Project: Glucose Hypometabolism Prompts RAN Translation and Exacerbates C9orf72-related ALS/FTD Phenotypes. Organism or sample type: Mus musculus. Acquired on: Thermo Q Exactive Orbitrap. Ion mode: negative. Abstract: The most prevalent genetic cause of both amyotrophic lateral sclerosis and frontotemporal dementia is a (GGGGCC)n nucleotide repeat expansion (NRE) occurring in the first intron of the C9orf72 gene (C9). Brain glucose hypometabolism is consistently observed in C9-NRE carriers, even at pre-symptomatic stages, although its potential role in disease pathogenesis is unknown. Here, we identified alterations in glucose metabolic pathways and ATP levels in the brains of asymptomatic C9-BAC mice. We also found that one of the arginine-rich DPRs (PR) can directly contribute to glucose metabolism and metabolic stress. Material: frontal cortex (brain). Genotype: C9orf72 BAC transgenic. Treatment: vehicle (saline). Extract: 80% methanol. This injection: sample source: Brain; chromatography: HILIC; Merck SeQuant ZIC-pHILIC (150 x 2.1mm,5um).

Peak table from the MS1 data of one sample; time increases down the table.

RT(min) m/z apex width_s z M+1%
5.02 127.897 2.7e4 57 - -
5.02 364.107 2.6e4 7 - -
5.02 141.023 2.4e4 10 - -
5.02 112.015 2.2e4 100 - -
5.04 158.082 1.7e5 33 - -
5.04 161.045 8.3e4 22 - -
5.04 168.030 3.9e4 42 - -
5.04 238.109 3.7e4 12 - -
5.04 294.993 3.3e4 13 - -
5.04 152.072 2.5e4 117 - -
5.04 158.118 2.5e4 11 - -
5.04 441.224 2.3e4 97 - -
5.06 719.164 4.4e4 7 - -
5.06 118.970 3.3e4 16 - -
5.06 163.015 2.3e4 99 - -
5.06 126.905 2.2e4 19 - -
5.08 370.075 1.1e5 25 - -
5.08 157.051 8.5e4 79 - -
5.08 237.092 7.4e4 15 - -
5.08 816.255 5.3e4 7 - -
5.08 238.994 2.4e4 15 - -
5.10 194.046 3.0e5 12 1 12
5.10 81.530 2.4e5 6 - -
5.10 134.052 1.7e5 24 - -
5.10 409.117 6.5e4 24 - -
5.10 215.994 6.4e4 13 - -
5.10 126.056 4.2e4 14 - -
5.10 455.190 4.2e4 5 - -
5.10 810.274 4.1e4 21 - -
5.10 504.221 3.6e4 19 - -
5.10 129.092 3.1e4 108 - -
5.12 188.093 1.2e5 12 - -
5.12 125.900 7.1e4 19 - -
5.12 205.035 6.0e4 15 - -
5.12 149.028 4.4e4 11 - -
5.12 466.102 3.9e4 13 - -
5.12 266.203 3.3e4 8 - -
5.14 350.071 1.0e5 17 - -
5.14 490.117 6.4e4 13 - -
5.14 148.044 6.1e4 8 - -
5.14 324.048 4.2e4 5 - -
5.14 326.958 3.5e4 18 - -
5.16 330.089 3.0e5 23 - -
5.16 809.272 1.8e5 19 - -
5.16 266.070 6.2e4 17 - -
5.16 136.054 5.9e4 8 - -
5.16 265.974 5.8e4 18 - -
5.16 272.057 5.1e4 11 - -
5.16 174.023 4.2e4 15 - -
5.16 301.927 2.5e4 18 - -
5.18 134.042 2.6e5 14 - -
5.18 441.120 1.8e5 13 - -
5.18 555.168 1.0e5 12 - -
5.18 332.061 6.5e4 18 - -
5.18 134.038 6.3e4 9 - -
5.18 593.208 6.1e4 14 - -
5.20 380.083 1.5e5 13 - -
5.20 807.272 1.2e5 17 - -
5.20 154.087 9.2e4 95 - -
5.20 127.004 6.3e4 170 - -
5.20 325.306 6.0e4 11 - -
5.20 313.090 5.5e4 12 - -
5.20 623.175 4.7e4 14 - -
5.20 197.057 4.7e4 6 - -
5.20 326.923 4.2e4 14 - -
5.22 81.530 3.5e5 13 - -
5.22 267.086 3.3e5 17 - -
5.22 123.902 2.0e5 117 - -
5.22 288.072 1.8e5 17 - -
5.22 126.936 1.4e5 13 - -
5.22 231.044 1.2e5 13 - -
5.22 128.933 1.1e5 7 - -
5.22 309.096 1.0e5 18 1 30
5.22 331.089 7.1e4 13 - -
5.22 178.051 5.8e4 14 - -
5.22 74.025 5.2e4 8 - -
5.22 394.033 5.1e4 9 - -
5.22 139.007 5.0e4 9 - -
5.22 231.135 2.3e4 17 - -
5.22 73.456 2.1e4 14 - -
5.24 107.036 1.7e5 15 - -
5.24 636.164 1.4e5 24 - -
5.24 559.182 1.0e5 18 - -
5.24 364.067 9.8e4 23 - -
5.24 498.142 9.7e4 12 - -
5.24 173.045 6.8e4 8 - -
5.24 328.063 5.4e4 19 - -
5.24 356.121 5.4e4 15 - -
5.24 138.988 5.0e4 6 - -
5.24 310.098 5.0e4 5 - -
5.24 577.150 4.6e4 13 - -
5.24 81.780 2.5e4 15 - -
5.26 266.206 5.2e4 12 - -
5.26 292.085 5.0e4 6 - -
5.26 134.025 4.8e4 7 - -
5.26 112.054 2.3e4 7 - -
5.28 135.971 3.3e5 136 - -
5.28 191.020 2.6e5 23 - -
5.28 384.152 1.3e5 11 - -
5.28 185.057 8.1e4 14 - -
5.28 395.132 6.2e4 17 - -
5.30 408.114 3.2e5 27 - -
5.30 134.042 2.4e5 9 - -
5.30 352.107 1.3e5 23 - -
5.30 134.054 1.1e5 19 - -
5.30 325.949 1.1e5 9 - -
5.30 105.019 1.0e5 34 - -
5.30 436.195 7.8e4 21 - -
5.30 424.089 6.5e4 18 - -
5.30 408.101 6.4e4 24 - -
5.30 615.190 4.4e4 19 - -
5.30 327.271 4.0e4 8 - -
5.30 134.058 3.6e4 12 - -
5.30 212.075 3.6e4 11 - -
5.30 431.100 3.5e4 8 - -
5.30 216.050 3.5e4 15 - -
5.32 156.991 2.9e5 286 - -
5.32 326.262 2.0e5 8 - -
5.32 156.912 1.1e5 72 - -
5.32 134.087 1.1e5 21 - -
5.32 239.140 4.9e4 108 - -
5.32 816.256 4.1e4 11 - -
5.32 178.018 3.5e4 11 - -
5.32 441.224 3.4e4 24 - -
5.32 326.165 2.9e4 8 - -
5.34 122.033 2.9e4 50 - -
5.34 233.012 2.6e4 6 - -
5.36 392.138 3.0e5 11 1 14
5.36 430.095 1.6e5 32 - -
5.36 136.054 3.4e4 13 - -
5.36 284.125 3.2e4 12 - -
5.36 273.091 2.9e4 14 - -
5.36 152.046 2.3e4 11 - -
5.38 170.997 1.2e5 35 - -
5.38 237.124 9.9e4 53 - -
5.38 401.144 9.6e4 13 - -
5.38 232.029 4.2e4 10 - -
5.38 466.102 4.0e4 8 - -
5.38 238.109 3.7e4 17 - -
5.38 168.030 3.4e4 160 - -
5.40 170.024 2.9e5 11 1 6
5.40 116.972 9.7e4 28 - -
5.40 305.023 7.1e4 28 - -
5.40 490.118 6.3e4 16 - -
5.40 227.140 5.8e4 13 - -
5.40 133.014 4.6e4 73 - -
5.40 448.041 4.3e4 15 - -
5.40 219.175 3.7e4 21 - -
5.40 122.072 3.1e4 29 - -
5.40 150.056 2.8e4 154 - -
5.40 188.035 2.7e4 9 - -
5.40 262.955 2.7e4 29 - -
5.40 446.070 2.3e4 14 - -
5.42 197.043 2.7e5 13 1 6
5.42 223.020 2.2e5 27 - -
5.42 124.991 9.4e4 12 - -
5.42 299.006 8.8e4 26 - -
5.42 263.012 4.9e4 26 - -
5.42 111.056 4.9e4 12 - -
5.42 271.105 4.3e4 107 - -
5.42 719.164 4.0e4 11 - -
5.42 392.089 3.1e4 8 - -
5.42 227.202 2.6e4 96 - -
5.42 165.030 2.4e4 16 - -
5.44 204.970 4.5e4 30 - -
5.44 229.039 2.7e4 6 - -
5.44 121.041 2.6e4 47 - -
5.44 201.077 2.2e4 41 - -
5.44 141.056 2.1e4 102 - -
5.46 149.024 3.2e4 152 - -
5.46 112.922 2.6e4 17 - -
5.48 218.049 7.0e4 10 - -
5.48 294.993 4.3e4 15 - -
5.48 141.023 2.7e4 27 - -
5.48 387.026 2.5e4 18 - -
5.48 182.013 2.3e4 13 - -
5.50 246.981 6.7e4 29 - -
5.50 381.009 3.0e4 24 - -
5.52 141.011 2.6e4 15 - -
5.52 128.030 2.2e4 9 - -
5.54 175.097 4.6e4 14 - -
5.54 100.986 3.0e4 36 - -
5.54 345.016 2.6e4 19 - -
5.54 328.984 2.6e4 26 - -
5.58 112.047 2.8e4 12 - -
5.58 202.072 2.8e4 44 - -
5.60 112.055 4.1e4 10 - -
5.60 283.029 3.5e4 24 - -
5.60 186.114 2.7e4 14 - -
5.60 143.991 2.4e4 29 - -
5.63 181.009 7.2e4 29 - -
5.63 113.049 6.0e4 13 - -
5.63 441.120 2.7e4 15 - -
5.63 127.897 2.5e4 60 - -
5.67 174.023 2.5e5 12 - -
5.67 176.039 2.1e5 13 - -
5.67 146.028 2.0e5 12 - -
5.67 130.033 3.6e4 12 - -
5.67 142.996 3.5e4 19 - -
5.67 256.026 2.8e4 10 - -
